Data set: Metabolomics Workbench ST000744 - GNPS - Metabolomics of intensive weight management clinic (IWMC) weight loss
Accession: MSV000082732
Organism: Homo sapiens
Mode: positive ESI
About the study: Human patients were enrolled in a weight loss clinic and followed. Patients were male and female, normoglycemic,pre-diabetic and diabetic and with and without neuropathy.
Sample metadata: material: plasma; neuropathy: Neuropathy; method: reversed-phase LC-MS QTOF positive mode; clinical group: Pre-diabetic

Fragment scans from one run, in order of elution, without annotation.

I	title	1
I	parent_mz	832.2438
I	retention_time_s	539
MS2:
(147.0638 53);(184.0715 132);(221.0833 292);(266.9971 72);(281.0501 572)
(295.1037 52);(341.0183 200);(355.0701 1685);(400.9845 64);(415.0370 164)
(429.0904 291);(503.1111 286);(577.1221 145);(649.5190 343);(772.6056 123)
(773.5176 306);(832.2428 10000)

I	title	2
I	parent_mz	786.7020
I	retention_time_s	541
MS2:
(88.1124 1509);(184.0730 2134);(699.5978 448);(784.1912 103);(786.7004 10000)

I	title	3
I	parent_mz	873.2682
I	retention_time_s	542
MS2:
(59.0642 656);(175.1489 602);(184.0719 3036);(185.0843 190);(268.9712 413)
(483.2478 369);(483.3307 830);(575.4943 604);(575.5128 201);(576.4666 403)
(576.4854 672);(576.5236 806);(600.4852 514);(672.6243 326);(687.6219 550)
(785.7102 1059);(786.5991 8571);(813.4190 479);(813.5096 359);(813.5451 519)
(813.6100 1596);(815.6547 240);(815.6809 360);(815.7192 599);(855.7732 246)
(856.5248 1106);(856.7252 737);(873.2764 10000)

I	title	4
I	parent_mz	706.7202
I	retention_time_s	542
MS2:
(59.0617 762);(184.0750 414);(264.2670 100);(309.2452 108);(316.1976 146)
(339.2807 487);(369.3438 217);(369.3634 217);(370.3607 158);(377.2674 200)
(407.3467 540);(524.5030 141);(629.5140 232);(629.5396 155);(629.5648 103)
(647.5252 314);(648.6721 262);(671.6150 533);(688.6708 721);(688.7025 108)
(689.4287 216);(689.4991 108);(689.5940 216);(689.6400 378);(689.6707 81)
(689.7176 1343);(706.7159 10000)

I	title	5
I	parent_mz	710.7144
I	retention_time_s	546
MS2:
(59.0620 495);(88.1121 944);(411.3487 4202);(437.3651 2433);(439.3822 4246)
(465.3969 5698);(467.4104 3087);(493.4247 10000);(495.4417 445);(521.4591 6577)
(549.4885 1994);(623.6661 225);(647.6442 225);(693.6033 296)

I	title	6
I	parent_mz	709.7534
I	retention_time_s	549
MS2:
(59.0623 2136);(88.1122 9749);(264.2717 1481);(339.3001 1510);(369.3567 1094)
(370.3568 3112);(371.3596 3511);(372.3574 1494);(409.3641 1566);(410.3667 1614)
(430.2413 1464);(431.2290 1371);(465.3987 1179);(493.4309 1214);(549.4758 1068)
(589.5281 1548);(622.6525 4433);(632.6514 1374);(646.6447 1216);(664.4561 2406)
(669.2448 1178);(673.6634 2424);(674.6122 10000);(691.6849 1378);(692.5709 1079)
(692.6453 2038);(692.6949 1798);(692.7343 1079)

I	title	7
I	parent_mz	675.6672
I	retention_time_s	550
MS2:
(360.3527 2634);(640.6298 10000);(658.6418 404);(675.6682 1180)

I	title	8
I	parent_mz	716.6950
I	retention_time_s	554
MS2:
(59.0624 1754);(699.5895 71);(716.6945 10000)

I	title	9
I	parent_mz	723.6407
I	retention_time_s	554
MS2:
(59.0620 630);(88.1122 456);(339.2850 64);(340.2962 74);(423.3430 61)
(423.3804 51);(424.3487 63);(450.3741 59);(495.2680 240);(551.3275 348)
(578.5231 201);(607.3958 674);(636.6694 213);(660.6569 83);(663.4583 2444)
(664.4586 65);(664.6295 76);(665.6481 112);(681.6060 74);(681.6334 88)
(688.6379 188);(706.5002 148);(706.6367 51);(721.3421 60);(723.6396 10000)

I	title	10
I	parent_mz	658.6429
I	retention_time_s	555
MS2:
(360.3500 1395);(640.6321 10000);(658.6524 5454)

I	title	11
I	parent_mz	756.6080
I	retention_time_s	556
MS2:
(184.0707 234);(264.2755 53);(337.2411 1343);(397.2856 239);(416.2964 140)
(502.4914 67);(635.5356 75);(696.5845 2223);(739.6725 122);(756.6066 10000)

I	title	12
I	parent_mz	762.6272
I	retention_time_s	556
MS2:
(184.0740 1009);(261.2208 275);(263.2365 330);(343.2573 253);(463.3797 2851)
(465.3943 6877);(467.4125 2038);(489.3950 1883);(491.4092 3998);(493.4294 411)
(517.4282 2629);(519.4461 1888);(545.4572 3360);(547.4744 2113);(573.4902 2952)
(575.5048 1702);(579.5178 383);(601.5230 2284);(680.6232 10000);(702.6085 460)
(727.6066 245);(727.6379 342);(745.6384 1868);(760.2269 282)
